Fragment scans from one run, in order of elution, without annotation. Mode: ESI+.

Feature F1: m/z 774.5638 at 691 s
774.561 100
755.208 7
727.203 4
726.863 14
726.530 16
726.192 19
725.862 32
725.528 16
563.410 6
540.877 3
540.379 3
496.347 3
432.313 3
431.301 4

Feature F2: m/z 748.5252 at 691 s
746.204 6
745.518 8
745.208 5
744.534 4
727.206 5
726.868 10
726.594 8
726.529 31
726.315 4
726.196 56
725.859 96
725.524 100
725.170 5
706.516 5

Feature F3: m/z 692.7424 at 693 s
692.741 100
689.239 18
677.777 12
664.474 14
656.458 17
562.459 12
540.370 14
519.851 12
513.921 13
418.272 12
391.262 15
377.913 12
345.212 11
344.208 15

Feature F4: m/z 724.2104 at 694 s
679.487 42
554.394 55
525.372 74
505.355 53
496.854 39
496.350 44
467.329 64
447.313 67
438.305 71
409.284 100
389.268 68
380.765 40
380.260 47
351.239 39

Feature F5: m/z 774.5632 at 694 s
774.563 100
737.533 3
727.530 2
727.199 4
726.869 5
726.523 6
726.193 12
725.863 17
725.762 2
725.522 12
598.412 3
511.361 2
482.336 2
453.307 3

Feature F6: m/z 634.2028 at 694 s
634.202 100
631.463 10
569.900 8
525.386 15
518.867 8
481.325 9
478.325 9
460.823 8
388.275 8
387.927 10
254.058 8
213.026 13
158.973 13
89.059 9

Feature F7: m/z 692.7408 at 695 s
692.743 100
689.721 12
689.485 17
689.224 24
686.573 13
656.458 20
623.449 14
609.177 13
598.951 13
562.405 13
465.336 12
418.293 13
321.710 12
221.013 12

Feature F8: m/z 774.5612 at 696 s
774.563 100
727.558 3
727.212 2
726.857 6
726.525 6
726.192 25
725.863 18
725.526 9
598.420 2
482.333 2
453.809 2
453.315 2
424.284 3
380.260 4

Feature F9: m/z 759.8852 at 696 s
759.883 100
757.764 4
740.862 4
740.536 7
740.205 6
737.533 4
726.005 5
496.355 4
489.850 4
489.358 4
467.834 4
467.333 4
460.812 4
148.986 4

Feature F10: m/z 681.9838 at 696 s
681.985 100
678.497 13
666.975 10
628.473 11
628.423 11
591.926 11
540.377 11
533.358 12
468.941 10
438.819 10
417.288 19
391.246 12
388.264 11
287.178 14

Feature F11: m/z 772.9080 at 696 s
767.546 9
726.871 18
726.524 81
726.195 50
725.863 100
725.526 92
569.406 9
483.339 9
468.333 8
453.307 11
409.279 8
328.218 9
206.147 8
117.100 9

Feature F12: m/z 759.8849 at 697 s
759.884 100
740.197 4
718.789 3
545.390 3
525.372 2
489.343 3
467.329 4
447.314 3
438.300 3
433.294 3
431.295 2
373.254 2
186.131 3
157.111 2

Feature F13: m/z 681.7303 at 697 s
681.733 100
661.969 7
658.087 8
577.396 8
575.131 7
563.899 7
541.355 10
511.362 12
504.334 8
483.320 10
417.298 8
397.269 7
321.212 8
161.129 7

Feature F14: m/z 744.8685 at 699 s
744.869 100
740.543 6
726.854 8
726.517 13
726.195 23
725.856 27
725.524 29
474.209 5
467.323 9
447.309 6
438.304 5
409.285 7
380.257 6
313.208 6

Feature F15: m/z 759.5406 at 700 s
759.542 100
724.510 2
518.349 2
506.349 2
496.843 3
496.350 3
467.829 3
467.319 3
460.819 3
460.316 2
431.296 4
380.259 3
313.206 2
157.128 4

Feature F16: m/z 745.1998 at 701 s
745.199 100
726.522 3
726.185 5
725.853 11
725.515 16
621.443 4
505.348 5
447.309 6
438.301 3
389.265 4
380.256 3
351.739 3
117.095 4
99.084 3

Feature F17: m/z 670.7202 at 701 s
670.714 100
668.425 12
667.453 14
667.435 9
654.047 8
434.203 8
419.277 9
409.953 7
373.247 7
329.221 14
226.962 8
201.130 8
165.105 11
151.083 8

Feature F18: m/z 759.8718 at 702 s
759.872 100
754.925 2
737.514 1
607.411 1
605.420 1
547.375 1
489.334 2
467.826 2
460.816 2
460.307 4
438.794 2
433.293 2
431.293 2
117.094 2

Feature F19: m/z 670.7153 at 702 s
670.712 100
668.426 19
667.429 8
655.951 8
621.909 9
599.907 8
526.357 11
489.332 11
439.294 11
432.772 10
375.252 12
374.243 17
255.074 7
157.134 8

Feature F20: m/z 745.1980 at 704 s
745.199 100
737.522 2
725.847 2
725.519 3
584.409 2
583.403 3
525.361 2
496.842 2
467.322 2
447.303 2
438.297 4
409.278 3
389.261 2
313.210 2

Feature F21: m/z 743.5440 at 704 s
740.513 83
740.250 40
739.997 56
737.517 100
679.479 48
554.380 39
496.342 69
467.819 43
467.321 83
439.290 41
438.294 67
389.260 46
380.251 54
157.110 49

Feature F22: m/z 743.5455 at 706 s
740.522 65
740.003 69
737.527 57
679.477 52
563.390 75
496.346 87
467.824 50
467.323 100
447.304 69
438.303 87
409.277 78
389.260 76
380.256 78
117.093 50

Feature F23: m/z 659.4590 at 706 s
659.457 100
656.174 14
655.736 16
645.195 14
621.432 21
533.364 14
511.847 19
511.321 15
439.292 14
402.261 23
380.756 16
274.185 14
244.177 15
148.008 14

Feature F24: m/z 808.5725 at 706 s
808.575 100
761.205 11
760.533 8
760.209 18
760.073 8
759.871 26
759.544 11
745.191 7
744.861 7
511.342 7
467.331 9
438.294 11
313.208 8
87.056 7

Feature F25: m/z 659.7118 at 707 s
659.711 100
658.168 7
655.620 6
643.546 7
603.730 6
555.373 6
533.362 7
511.352 7
475.322 7
453.310 8
438.310 9
396.240 6
381.247 8
255.062 8

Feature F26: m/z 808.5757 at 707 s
808.576 100
761.874 6
760.882 8
760.544 17
760.208 25
759.875 38
759.538 36
745.187 8
740.546 9
725.320 7
620.428 12
525.363 8
417.278 6
322.216 7

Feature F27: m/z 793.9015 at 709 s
793.902 100
788.608 7
774.237 11
746.620 6
746.546 8
746.207 16
745.871 39
745.677 8
745.542 42
745.200 59
744.865 23
724.294 7
395.267 6
99.095 7

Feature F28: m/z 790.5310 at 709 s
788.896 5
746.553 5
746.210 8
745.871 27
745.536 47
745.399 6
745.302 6
745.204 100
744.866 55
627.440 7
511.371 6
409.281 6
373.248 7
371.255 8

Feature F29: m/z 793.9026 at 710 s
793.903 100
746.877 5
746.209 12
745.869 21
745.537 36
745.204 48
744.869 28
744.329 6
525.369 6
518.368 5
438.308 5
431.301 6
409.276 6
373.256 5

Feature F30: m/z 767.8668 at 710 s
765.778 5
765.541 14
764.201 6
746.532 6
746.188 17
745.870 34
745.722 8
745.537 69
745.200 100
744.871 35
718.496 5
718.235 6
697.575 7
158.972 7

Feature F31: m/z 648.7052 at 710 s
648.710 100
635.774 23
623.418 18
540.372 22
518.369 19
453.310 19
442.157 19
364.721 21
343.234 17
328.002 18
242.135 17
158.968 17
143.071 18
89.062 23

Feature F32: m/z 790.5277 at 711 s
759.872 8
746.867 9
746.200 23
745.871 33
745.541 100
745.203 100
745.120 12
744.867 83
737.523 9
482.324 8
468.322 8
438.300 8
409.277 8
89.062 8

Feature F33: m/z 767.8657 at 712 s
765.221 8
764.220 7
746.869 6
746.539 14
746.190 7
745.868 30
745.533 97
745.359 7
745.200 100
744.870 75
729.493 11
707.237 6
670.445 6
576.904 10

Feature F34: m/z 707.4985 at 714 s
707.503 100
704.739 25
704.502 26
670.976 24
670.706 35
592.423 23
555.896 23
511.359 30
504.332 24
489.340 36
460.327 24
374.232 30
347.220 28
308.187 28

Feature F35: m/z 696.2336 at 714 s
696.230 100
692.742 24
691.978 15
681.980 16
681.465 26
659.708 17
620.429 17
604.078 19
595.412 20
552.367 14
477.312 15
345.223 16
288.700 16
151.086 18

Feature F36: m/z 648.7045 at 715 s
648.705 100
636.767 5
609.420 5
598.910 6
526.877 5
519.349 7
490.334 6
460.824 7
417.289 5
381.745 5
336.214 5
320.199 6
281.186 6
115.079 6

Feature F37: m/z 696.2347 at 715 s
696.235 100
693.487 20
693.349 15
692.485 16
681.463 26
659.461 22
613.419 15
546.179 15
512.350 16
453.312 14
420.853 14
340.166 16
338.709 15
239.150 19

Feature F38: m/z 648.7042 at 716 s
648.704 100
645.893 6
612.428 10
576.399 6
562.387 9
549.375 7
526.352 7
525.859 7
403.261 7
387.268 6
373.252 10
175.041 6
151.091 6
103.084 7

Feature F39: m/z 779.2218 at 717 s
779.222 100
769.342 4
759.551 14
739.999 4
688.618 5
603.930 6
547.880 6
525.854 4
489.330 6
467.324 6
373.735 5
351.243 4
186.123 5
179.123 5

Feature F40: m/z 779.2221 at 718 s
779.224 100
776.792 3
759.877 3
745.191 3
605.455 3
554.380 3
525.864 3
518.858 4
460.315 3
431.292 3
429.293 3
402.267 3
373.249 4
315.202 3

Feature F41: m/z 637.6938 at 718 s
637.695 100
636.057 11
634.750 11
634.679 10
634.434 18
540.385 10
429.960 14
410.275 11
406.266 10
388.760 11
298.979 10
175.136 12
163.001 14
158.972 11

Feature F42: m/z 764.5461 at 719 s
764.545 100
749.452 6
745.871 12
745.537 20
745.197 30
744.863 30
737.521 8
707.008 7
702.753 6
679.473 9
612.428 7
447.308 12
314.211 7
175.139 8

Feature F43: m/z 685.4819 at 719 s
685.479 100
682.248 10
681.974 27
681.717 16
670.268 12
648.703 23
620.976 10
564.386 10
541.352 11
533.376 12
526.860 15
429.285 12
388.760 10
253.171 10

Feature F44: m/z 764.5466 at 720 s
764.544 100
760.874 4
759.560 4
745.537 12
745.200 15
744.860 13
737.531 4
729.492 5
603.438 4
554.390 6
546.376 5
467.831 4
438.793 4
438.309 4

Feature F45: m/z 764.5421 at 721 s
764.544 100
745.528 12
745.194 6
744.854 7
679.480 4
670.460 4
621.438 5
525.359 4
505.346 4
467.317 8
438.794 3
438.299 5
409.273 4
380.251 3

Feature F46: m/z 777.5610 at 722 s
775.228 90
679.475 61
553.357 58
525.366 76
518.364 60
489.327 77
460.306 100
431.292 68
409.780 83
402.265 62
380.251 83
306.198 85
215.149 65
157.124 80

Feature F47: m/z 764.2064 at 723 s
764.207 100
745.850 4
745.191 8
744.863 10
680.482 4
621.435 4
554.885 4
525.861 5
467.317 5
447.302 7
409.775 4
409.271 6
175.135 5
117.095 9

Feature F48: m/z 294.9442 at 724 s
293.209 7
229.965 19
173.099 8
163.079 9
154.997 7
133.977 12
123.118 7
120.959 7
119.956 15
117.961 45
115.996 8
115.966 100
90.982 16
76.942 9

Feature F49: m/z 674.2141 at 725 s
674.215 100
671.226 13
655.943 15
620.410 14
598.416 17
526.354 24
505.346 13
468.813 13
467.308 13
373.239 13
337.227 13
314.204 13
301.224 14
175.137 14

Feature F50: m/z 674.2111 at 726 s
674.213 100
659.968 8
642.448 8
629.423 8
612.944 10
562.371 10
554.870 10
541.359 8
447.287 8
446.293 11
416.286 18
401.923 8
301.205 10
175.134 9

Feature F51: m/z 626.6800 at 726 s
626.684 100
624.393 30
624.038 25
623.380 28
623.049 16
534.365 23
509.061 15
504.170 16
496.343 16
453.825 15
452.302 13
315.194 14
163.004 14
90.977 15

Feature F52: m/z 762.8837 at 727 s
737.511 100
554.888 67
505.342 51
496.836 91
496.336 63
467.823 97
467.314 94
447.303 54
438.800 54
438.295 76
409.273 85
389.255 63
380.255 65
175.135 63

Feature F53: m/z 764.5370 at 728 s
764.538 100
737.513 3
679.478 2
554.372 2
525.358 2
467.812 2
467.313 5
438.296 3
409.781 2
409.270 3
389.262 2
380.246 2
186.127 1
117.093 2

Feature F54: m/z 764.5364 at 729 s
764.538 100
737.513 2
679.469 2
505.337 2
496.336 3
467.820 1
467.313 2
447.305 1
438.295 2
409.274 2
389.254 2
380.251 2
351.222 2
186.124 3

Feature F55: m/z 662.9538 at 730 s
662.956 100
660.199 18
659.945 20
651.440 18
647.855 21
525.347 19
498.680 19
453.304 27
446.801 28
408.816 23
308.189 17
205.104 17
166.103 20
115.079 17

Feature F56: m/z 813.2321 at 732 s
813.232 100
765.868 20
765.552 13
765.215 18
765.147 7
764.867 41
764.703 8
764.604 16
764.536 58
764.201 24
744.000 8
507.831 7
389.253 7
380.252 11

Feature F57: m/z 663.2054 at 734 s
663.208 100
659.739 6
651.438 8
635.949 6
625.311 7
475.308 10
453.794 6
447.297 6
439.290 6
438.280 6
409.267 10
333.194 6
206.142 6
158.965 8

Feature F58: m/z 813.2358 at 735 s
813.236 100
794.204 8
765.861 11
765.549 20
765.211 29
765.151 11
764.869 29
764.540 65
764.198 34
525.341 12
511.342 8
482.814 11
364.267 8
186.122 10

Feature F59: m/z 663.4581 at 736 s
663.457 100
641.447 7
612.429 9
527.347 6
504.317 9
464.989 7
461.294 8
460.302 7
453.796 7
439.315 6
438.328 6
395.284 6
391.240 8
319.170 7

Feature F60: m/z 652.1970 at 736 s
652.200 100
641.354 38
637.986 36
566.709 34
565.437 40
554.364 32
532.349 41
490.823 35
487.324 32
468.309 36
461.322 52
425.947 35
313.200 34
263.194 37

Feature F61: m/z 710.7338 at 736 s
710.738 100
707.717 23
699.265 26
692.050 21
674.732 20
674.236 29
673.967 32
667.457 22
662.224 24
627.202 23
562.383 20
422.275 19
373.235 27
158.098 20

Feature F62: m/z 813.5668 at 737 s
813.574 100
809.453 15
765.880 19
765.536 40
765.203 39
765.048 13
764.873 69
764.538 62
764.198 38
511.342 13
438.795 13
418.354 12
402.262 12
238.826 13

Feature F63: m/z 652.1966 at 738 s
652.200 100
648.679 16
590.415 17
525.875 17
460.309 19
453.807 18
445.285 17
402.777 15
315.202 22
247.090 17
233.085 16
226.174 15
133.088 15
117.094 17

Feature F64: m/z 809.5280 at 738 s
765.204 38
765.028 22
764.873 52
764.533 100
764.206 74
737.502 21
621.430 22
612.419 18
598.908 22
540.361 19
438.802 23
409.266 22
233.180 26
117.093 23

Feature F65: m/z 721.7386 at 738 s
721.741 100
694.970 23
685.717 23
684.962 23
676.950 22
666.789 25
630.091 27
612.913 25
577.765 23
528.676 25
519.428 26
508.656 24
446.284 26
358.894 23

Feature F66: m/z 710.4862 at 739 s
710.480 100
707.988 45
707.467 54
704.235 27
674.717 54
674.214 27
673.964 27
580.410 29
540.396 33
343.203 26
309.278 30
302.682 27
258.170 27
99.083 27

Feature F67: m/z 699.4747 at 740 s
699.473 100
696.735 18
663.722 18
663.435 27
662.995 19
613.417 19
505.844 18
435.269 18
417.260 20
374.732 20
359.223 19
215.172 18
158.969 32
90.978 18

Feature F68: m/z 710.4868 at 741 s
710.496 99
707.246 34
706.767 37
692.468 35
674.213 100
663.487 36
576.380 35
525.919 34
447.284 32
445.306 36
433.290 36
403.260 46
385.316 31
219.807 32

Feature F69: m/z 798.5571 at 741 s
798.557 100
785.715 6
738.518 6
583.427 8
518.369 6
489.313 10
433.283 8
380.248 7
374.228 6
351.219 6
243.153 6
179.118 6
175.139 7
157.100 6

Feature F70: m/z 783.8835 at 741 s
783.887 100
780.547 8
765.201 13
765.035 9
764.867 9
764.532 21
764.200 16
723.019 8
710.708 8
696.250 8
553.371 12
371.247 8
294.936 8
247.837 8

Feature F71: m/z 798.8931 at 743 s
798.896 100
795.499 7
780.275 8
758.554 7
758.204 8
663.211 9
496.346 9
488.315 13
460.309 9
438.299 7
389.258 7
375.241 11
186.124 10
117.094 14

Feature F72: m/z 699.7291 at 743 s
699.727 100
696.717 23
663.702 21
662.983 13
651.447 13
635.442 14
627.935 13
620.406 13
605.387 13
526.336 16
482.329 13
423.259 12
259.132 14
221.006 19

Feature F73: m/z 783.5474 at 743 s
783.545 100
780.536 10
772.409 8
764.883 11
764.776 8
764.536 21
764.205 11
740.204 8
525.356 8
496.325 10
467.311 17
351.233 9
157.110 8
107.969 8

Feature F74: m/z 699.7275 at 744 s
699.724 100
696.721 16
696.470 10
696.208 10
680.747 11
653.799 10
645.969 12
621.418 11
619.913 10
591.411 11
585.648 11
422.279 10
191.036 11
89.062 11

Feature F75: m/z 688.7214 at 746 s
688.724 100
687.188 14
686.476 16
685.091 19
674.202 24
643.481 14
635.844 17
619.424 16
606.417 15
562.889 14
482.329 15
337.216 14
186.138 14
115.079 22

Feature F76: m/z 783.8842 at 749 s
783.885 100
764.195 4
747.502 5
737.507 3
612.431 5
563.389 3
525.360 3
506.333 3
496.335 4
467.314 7
438.299 4
389.254 3
380.251 5
351.222 3

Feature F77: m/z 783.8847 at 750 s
783.884 100
778.064 3
747.008 5
621.409 3
554.886 5
554.382 3
525.848 4
497.325 3
496.337 4
447.303 3
438.293 3
409.271 3
313.207 4
117.092 4

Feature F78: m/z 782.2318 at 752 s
679.470 63
525.363 100
496.837 57
496.342 76
467.314 97
447.302 62
429.281 57
408.264 66
389.251 85
380.251 57
351.229 63
233.177 65
186.126 56
117.095 89

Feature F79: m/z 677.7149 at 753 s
677.717 100
674.729 17
641.444 23
583.423 11
542.361 11
522.678 11
519.336 11
504.332 11
487.657 11
373.239 15
353.885 12
337.205 11
99.081 13
90.978 12

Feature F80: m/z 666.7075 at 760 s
666.708 100
663.687 13
652.213 13
603.427 17
556.617 13
526.350 18
475.815 14
445.956 14
439.811 15
428.186 14
368.921 14
294.946 18
158.964 43
101.060 15

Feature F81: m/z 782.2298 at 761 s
737.510 73
612.916 54
612.421 58
554.857 52
525.359 100
496.334 62
467.819 49
438.798 57
438.291 49
389.256 66
380.754 56
373.243 59
351.228 57
313.208 54

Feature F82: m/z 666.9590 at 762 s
666.957 100
665.455 14
639.150 14
598.398 13
583.393 14
569.257 16
554.747 13
497.345 13
469.324 14
453.303 13
401.944 13
377.910 13
343.221 13
159.966 14

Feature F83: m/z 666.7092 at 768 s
666.705 100
664.480 5
663.262 5
662.740 5
642.938 5
584.395 5
583.403 13
526.856 5
525.855 5
525.357 6
480.828 5
449.275 5
373.237 7
172.116 5

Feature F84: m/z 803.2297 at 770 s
803.229 100
798.164 13
784.881 10
784.569 10
769.535 10
749.059 11
738.611 10
735.977 11
612.930 10
611.926 11
525.353 20
496.340 12
242.042 10
186.123 23

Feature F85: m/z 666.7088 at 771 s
666.710 100
663.408 7
623.422 9
571.708 7
570.392 8
555.389 7
525.356 9
516.398 7
493.996 8
486.683 8
395.255 7
329.266 8
158.967 11
90.981 8

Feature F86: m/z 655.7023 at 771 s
655.700 100
611.404 11
592.384 7
550.728 10
525.860 8
459.970 7
449.996 9
416.798 10
409.947 7
388.739 9
386.234 7
347.211 7
314.200 8
186.133 9

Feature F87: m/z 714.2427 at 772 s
714.243 100
711.436 37
704.168 15
679.473 18
678.204 17
677.707 24
635.914 16
612.417 22
428.116 17
419.261 15
373.236 20
259.172 17
247.062 15
241.105 15

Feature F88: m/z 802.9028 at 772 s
802.897 100
797.551 11
797.114 8
714.232 7
524.355 8
447.304 10
438.793 15
409.263 11
351.225 8
302.731 7
273.198 7
226.971 8
193.003 7
186.122 8

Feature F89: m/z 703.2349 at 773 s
703.229 100
701.485 20
701.181 18
688.728 22
666.697 17
617.312 19
511.341 26
490.792 17
446.288 19
445.290 17
426.279 18
349.883 17
204.072 18
148.927 17

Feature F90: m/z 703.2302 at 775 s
703.230 100
700.225 24
671.969 19
594.403 16
555.361 18
446.293 18
432.273 15
430.270 15
401.944 15
371.216 14
306.210 16
226.956 14
158.965 20
99.083 14

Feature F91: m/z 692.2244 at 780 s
692.219 100
686.929 33
683.479 31
656.939 28
655.696 42
655.452 29
655.340 34
639.121 27
555.375 37
533.363 42
432.275 30
416.266 55
381.234 28
193.014 29

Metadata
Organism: Mus musculus
Instrument: maXis
Treatment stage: Post-treatment
Material: feces
Time: day after treatment: d14
Method: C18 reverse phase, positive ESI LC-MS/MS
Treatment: 3SL in drinking water
Accession: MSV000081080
